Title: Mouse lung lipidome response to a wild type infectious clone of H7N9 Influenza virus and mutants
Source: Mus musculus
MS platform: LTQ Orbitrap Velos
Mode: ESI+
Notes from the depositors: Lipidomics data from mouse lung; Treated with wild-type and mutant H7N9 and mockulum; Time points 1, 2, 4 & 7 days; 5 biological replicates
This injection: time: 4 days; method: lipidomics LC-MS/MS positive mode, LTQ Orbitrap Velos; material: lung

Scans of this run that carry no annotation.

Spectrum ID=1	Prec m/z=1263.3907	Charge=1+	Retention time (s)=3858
m/e	rel_int
265.2190	4
268.0883	4
296.0310	5
325.0567	17
326.9081	3
341.1383	16
342.2521	12
355.0837	22
356.1047	32
372.0243	4
415.1334	5
429.1048	46
430.1453	37
445.0222	7
495.5334	20
503.2248	10
504.1930	22
577.1705	6
578.2244	6
681.7988	5
769.5684	100
852.8497	4
911.5562	7
937.4070	5
979.1785	4
988.9019	8
1030.3158	6
1038.8009	6
1049.8505	5
1071.1016	7
1177.1234	4
1185.7687	15
1186.4935	15
1199.7513	11
1200.4543	34
1228.3784	12
$$$$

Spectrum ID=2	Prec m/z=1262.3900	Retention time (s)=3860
m/e	rel_int
281.2368	24
324.9558	13
341.0016	39
355.0443	64
369.1735	11
371.1266	14
415.0828	20
429.1398	100
444.5089	10
445.1700	24
489.1432	7
503.2138	76
577.1687	13
610.4449	4
660.3738	4
711.6735	6
823.9287	4
835.6422	6
837.7750	7
889.2760	4
890.2805	8
942.2570	6
986.0399	8
1008.8458	5
1020.5195	4
1032.7925	10
1072.8230	5
1107.3838	11
1169.2264	7
1176.4100	6
1184.7188	19
1185.3292	14
1198.7490	12
1199.5372	19
1200.4609	6
1244.1567	15
$$$$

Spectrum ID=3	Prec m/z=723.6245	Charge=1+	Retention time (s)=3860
m/e	rel_int
186.0004	5
237.0740	5
319.3834	7
359.3232	12
363.2496	7
364.3938	7
449.3456	6
467.4682	9
471.1253	7
524.0702	8
560.4747	7
564.0952	6
577.7640	7
590.6028	5
598.6000	8
599.5988	100
600.5135	11
601.6644	7
608.7413	21
613.7778	6
615.6811	5
625.6365	51
635.5504	10
649.5514	9
657.3232	5
660.6299	14
663.5990	11
665.5758	6
667.4773	7
678.7378	18
681.5951	9
687.5804	9
691.6675	13
705.6191	35
706.5105	21
707.1448	6
$$$$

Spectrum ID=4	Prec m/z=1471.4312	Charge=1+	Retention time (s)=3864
m/e	rel_int
355.0992	4
503.0441	4
599.6080	36
849.4111	10
853.5212	10
871.5791	3
872.3881	5
873.7278	100
874.7065	9
879.5769	4
899.5045	6
1334.6716	6
1415.8351	19
1416.9016	2
1442.2533	2
1454.4178	17
$$$$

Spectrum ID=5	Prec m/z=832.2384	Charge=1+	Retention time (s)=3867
m/e	rel_int
147.0657	2
149.0450	33
167.0555	8
184.0733	4
221.0844	41
225.0430	19
239.0950	20
266.9991	4
281.0514	33
285.0099	27
299.0621	46
326.9656	3
341.0182	16
344.9766	10
355.0702	100
359.0290	25
400.9851	9
415.0371	22
418.9959	5
429.0896	5
$$$$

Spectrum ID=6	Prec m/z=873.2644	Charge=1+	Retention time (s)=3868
m/e	rel_int
275.0917	6
368.3763	6
553.5405	7
567.5433	6
576.4124	8
577.6216	8
578.5363	7
595.4600	6
599.5779	56
601.6377	9
615.5171	9
617.6392	12
625.2237	6
635.5325	6
654.5636	8
681.6617	7
686.7513	7
687.6619	23
690.1147	11
703.0238	8
731.6539	14
732.6455	15
774.5508	9
799.4209	7
800.7155	10
813.0057	22
813.7301	100
814.6860	60
815.7599	8
816.9066	8
827.6804	15
829.6714	23
830.5771	18
854.2688	7
855.0127	48
855.8308	10
$$$$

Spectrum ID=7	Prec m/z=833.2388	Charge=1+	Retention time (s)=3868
m/e	rel_int
149.0449	55
167.0555	12
184.0732	18
221.0844	56
222.0847	11
223.0807	11
225.0430	30
226.0433	6
227.0389	6
239.0948	28
240.0957	7
281.0514	37
282.0515	14
283.0483	14
285.0097	29
286.0099	12
287.0070	11
299.0619	54
300.0622	19
301.0590	20
341.0182	16
342.0188	8
343.0172	9
344.9764	11
346.9743	6
355.0701	100
356.0708	47
357.0680	63
359.0289	25
360.0297	11
361.0260	14
400.9836	6
402.9839	6
415.0366	15
416.0373	11
417.0350	18
$$$$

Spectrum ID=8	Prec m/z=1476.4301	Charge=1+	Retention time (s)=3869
m/e	rel_int
417.1454	3
432.0118	7
574.5833	4
600.4818	7
601.6857	17
602.5507	26
618.6559	4
621.7917	12
857.7018	7
873.5201	13
874.5721	78
875.5881	54
876.5553	100
877.5293	48
$$$$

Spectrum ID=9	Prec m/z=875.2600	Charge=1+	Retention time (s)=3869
m/e	rel_int
463.2379	3
573.5865	2
577.5826	3
590.3016	3
601.5817	10
733.6749	95
734.7313	45
751.7100	3
752.7207	7
814.8213	4
829.8207	3
831.6617	100
832.6610	59
856.7893	8
857.7303	6
$$$$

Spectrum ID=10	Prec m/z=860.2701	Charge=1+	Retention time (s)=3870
m/e	rel_int
184.0655	11
207.9670	15
282.0846	9
355.1621	79
429.1863	19
474.3699	16
503.0514	27
517.1743	10
547.6418	11
549.5652	10
576.6271	14
577.4858	15
589.6182	15
603.6646	14
604.5157	11
652.6174	20
653.6370	16
674.6608	52
675.6938	48
677.6399	14
719.7031	20
772.6323	32
773.5859	46
785.7388	14
786.8163	12
799.3090	9
800.1165	20
800.7725	35
801.6213	100
815.0872	26
816.6910	19
817.6693	16
823.9305	9
841.8875	55
842.8325	48
843.6655	11
$$$$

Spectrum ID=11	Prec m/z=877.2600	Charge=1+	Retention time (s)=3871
m/e	rel_int
184.0676	7
371.1509	3
425.3745	4
430.0709	5
446.4472	3
451.4153	3
529.2919	3
575.7410	7
577.3354	4
579.0989	6
597.6992	4
603.4849	6
605.6410	7
616.8904	3
621.4825	4
670.6632	3
684.5894	3
703.6251	3
735.6912	100
736.7383	54
795.9905	6
796.8127	3
800.5900	4
813.8038	6
815.0377	4
816.5879	5
817.6504	6
818.6179	9
831.7792	10
833.7169	33
834.7306	11
840.6506	6
841.7051	6
842.8000	6
859.6898	21
860.6519	3
$$$$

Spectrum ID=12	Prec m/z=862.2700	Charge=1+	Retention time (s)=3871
m/e	rel_int
184.0759	15
281.1181	5
301.2165	6
355.0859	16
356.2635	4
474.5136	9
521.7316	4
547.5916	10
551.9185	6
561.5331	11
562.6370	4
564.2910	8
564.9222	6
574.5271	5
576.9193	8
589.6466	20
590.7018	15
615.6315	4
617.2351	6
655.8658	14
677.6843	25
679.6644	4
721.7169	7
738.6233	13
764.7937	9
774.5482	6
775.6682	34
799.9081	10
802.0405	13
802.7388	100
803.6686	86
805.1520	5
819.8604	5
827.2092	11
843.7966	15
844.8871	27
$$$$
